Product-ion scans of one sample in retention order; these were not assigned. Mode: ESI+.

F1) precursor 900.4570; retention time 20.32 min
885.3748	2032
858.4314	2683
857.4094	10000
856.3998	8018
839.3973	6846
838.3901	6714
499.2185	2568
376.1624	2146
288.1368	2554
273.1234	2017

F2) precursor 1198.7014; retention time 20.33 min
1198.7145	399
857.4026	560
856.3986	1738
855.4007	3411
837.3864	471
376.1721	342
359.1613	307
345.3208	1956
344.3175	10000
283.2609	484

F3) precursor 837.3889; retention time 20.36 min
823.4005	10000
822.3729	1530
821.3707	3071
735.3713	1428
522.2725	1827
497.2354	6602
481.2511	2145
479.2228	1493
416.2194	2473
345.1614	1523

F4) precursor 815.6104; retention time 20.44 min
424.3292	812
406.3052	1066
405.3004	2502
388.2987	4299
387.2923	10000
371.2862	1544
370.2823	5742
369.2823	7744
357.2785	673
319.2452	598

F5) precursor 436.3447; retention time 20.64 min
403.2884	305
386.2769	1414
385.2765	10000
367.2675	618
353.2478	1086
335.2410	858

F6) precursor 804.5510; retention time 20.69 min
789.3861	684
416.3485	259
416.2742	345
415.2776	3579
414.2740	9912
413.2667	10000
409.3228	399
408.3295	339
399.2651	522
397.2599	365

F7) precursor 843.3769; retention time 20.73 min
813.3806	634
812.3762	768
768.3800	472
510.2962	614
509.2873	4207
508.2868	10000
482.2514	472
481.2532	1403
453.2245	509
134.0979	649

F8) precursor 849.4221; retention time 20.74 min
849.4183	3726
819.4057	1360
689.3464	1092
504.2874	1840
503.2707	10000
502.2668	8325
397.2344	3430
396.2366	2893
341.1820	1743
313.1319	2164

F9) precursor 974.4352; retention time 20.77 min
974.4371	9712
958.4298	8188
957.4244	9189
956.4386	6855
841.3687	9712
366.1141	5332
365.1194	6855
323.1121	4905
321.1083	5288
288.1368	10000

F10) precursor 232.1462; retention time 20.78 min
156.0425	3149
147.9052	945
129.0577	4172
116.0359	3071
115.0592	3464
109.0966	4253
104.0529	10000
103.8479	630
103.0450	2598
102.0375	3464

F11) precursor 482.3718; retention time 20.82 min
468.2693	3511
466.3347	3618
465.3527	10000
464.2242	3669
416.2955	5317
369.2702	5903
344.1705	3511
309.2109	3564
292.1471	3564
275.2058	3618

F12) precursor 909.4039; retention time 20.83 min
881.3074	7705
880.3969	9053
751.3280	8784
645.2326	7837
635.2709	8110
547.2734	7568
545.2204	9863
432.1884	10000
401.1666	8110
345.9846	7705

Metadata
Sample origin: Micromonospora aurantiaca
Instrument: micrOTOF-Q II
Preparation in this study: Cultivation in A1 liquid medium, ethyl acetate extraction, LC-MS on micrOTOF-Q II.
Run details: extract: ethyl acetate; material: culture extract; medium: A1 liquid medium
Dataset: Dataset Creation from GNPS Molcular Networking - LOTE03
MassIVE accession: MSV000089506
